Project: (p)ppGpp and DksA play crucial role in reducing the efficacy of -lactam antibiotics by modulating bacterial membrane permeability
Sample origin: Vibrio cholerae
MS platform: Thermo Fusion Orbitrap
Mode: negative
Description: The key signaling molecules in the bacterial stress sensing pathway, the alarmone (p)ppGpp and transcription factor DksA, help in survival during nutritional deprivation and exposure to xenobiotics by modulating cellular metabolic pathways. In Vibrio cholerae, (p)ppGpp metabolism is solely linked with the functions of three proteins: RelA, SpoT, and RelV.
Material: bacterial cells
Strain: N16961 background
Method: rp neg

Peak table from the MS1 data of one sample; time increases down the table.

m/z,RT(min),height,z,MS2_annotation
336.8589,0.05,1.4e6,-,
308.8640,0.05,4.4e5,-,
482.7890,0.05,2.7e5,-,
353.8490,0.05,2.0e5,-,
334.8636,0.05,1.8e5,-,
352.8536,0.05,1.8e5,-,
335.8620,0.05,1.4e5,-,
554.7189,0.05,1.3e5,-,
498.7841,0.05,1.3e5,-,
340.8357,0.05,1.2e5,-,
325.8542,0.05,1.2e5,-,
189.9315,0.05,1.2e5,-,
338.8588,0.05,1.1e5,-,
408.7887,0.05,1.0e5,-,
349.8672,0.05,7.3e4,-,
321.8723,0.05,6.2e4,-,
306.8686,0.05,5.2e4,-,
340.8546,0.05,5.0e4,-,
660.7094,0.05,5.0e4,-,
328.8268,0.05,4.5e4,-,
492.7712,0.05,4.1e4,-,
502.7610,0.05,3.9e4,-,
256.9553,0.32,5.7e4,-,
134.8659,0.38,4.8e4,-,
132.8677,0.41,1.4e5,-,
134.8647,0.41,8.2e4,-,
136.8630,0.41,3.9e4,-,
192.9288,0.44,1.1e5,1,
146.9233,0.44,8.8e4,-,
243.8995,0.44,5.5e4,-,
117.9285,0.46,6.3e4,-,
239.9032,0.46,6.0e4,-,
116.9284,0.49,5.4e5,-,
235.9262,0.49,4.4e5,1,
207.9312,0.49,2.1e5,1,
145.9307,0.49,1.4e5,-,
225.8974,0.49,6.7e4,-,
285.9087,0.49,4.8e4,-,
158.9784,0.52,1.2e6,1,
174.9560,0.52,7.2e5,-,
130.9835,0.52,1.9e5,-,
275.9062,0.52,8.8e4,-,
304.9090,0.52,7.2e4,-,
215.8685,0.52,6.6e4,-,
217.8656,0.52,4.4e4,-,
164.9272,0.52,4.2e4,1,
226.9660,0.55,5.3e5,-,
338.9888,0.55,2.9e5,-,C6H13O12P2-
242.9436,0.55,2.2e5,-,
129.9756,0.55,2.1e5,-,
228.9637,0.55,6.6e4,-,
303.9137,0.55,4.0e4,-,
112.9854,0.58,8.0e6,1,
248.9606,0.58,4.7e6,-,
316.9480,0.58,3.9e6,-,
180.9730,0.58,1.5e6,-,
102.9566,0.61,3.8e6,-,
104.9536,0.61,1.3e6,-,
228.9029,0.61,7.6e5,-,
164.9569,0.61,3.4e5,-,
128.9594,0.61,8.2e4,-,
92.9279,0.64,7.8e6,-,
94.9249,0.64,5.1e6,-,
96.9219,0.64,8.4e5,-,
118.9307,0.64,5.9e4,-,
268.8011,0.67,2.4e6,-,
152.8836,0.67,1.5e6,-,
150.8865,0.67,1.5e6,-,
208.8453,0.67,9.0e5,-,
154.9281,0.67,6.5e5,-,
154.8806,0.67,5.0e5,-,
108.9018,0.67,3.9e5,-,
212.8869,0.67,3.3e5,-,
110.8988,0.67,2.6e5,-,
156.9252,0.67,2.2e5,-,
270.8456,0.67,2.0e5,-,
214.8840,0.67,2.0e5,-,
136.9175,0.67,4.5e4,-,
80.9747,0.70,3.3e6,1,
204.0045,0.70,2.9e6,-,
214.0486,0.70,1.1e6,-,C5H13NO6P-
206.0016,0.70,9.6e5,-,
225.9865,0.70,8.8e5,-,
132.9462,0.70,5.5e5,-,
162.8390,0.70,3.4e5,-,
160.8420,0.70,3.3e5,-,
168.0278,0.70,2.0e5,-,
153.8685,0.70,1.9e5,-,
134.9432,0.70,1.8e5,-,
316.9812,0.70,1.4e5,-,
286.9706,0.70,1.3e5,-,
155.8655,0.70,1.3e5,-,
272.0074,0.70,1.3e5,-,
164.8361,0.70,1.0e5,-,
216.9286,0.70,9.7e4,-,
303.0020,0.70,9.7e4,-,
145.0619,0.70,8.8e4,-,
228.9651,0.70,6.8e4,-,
226.9495,0.70,6.0e4,-,
176.8365,0.70,5.2e4,-,
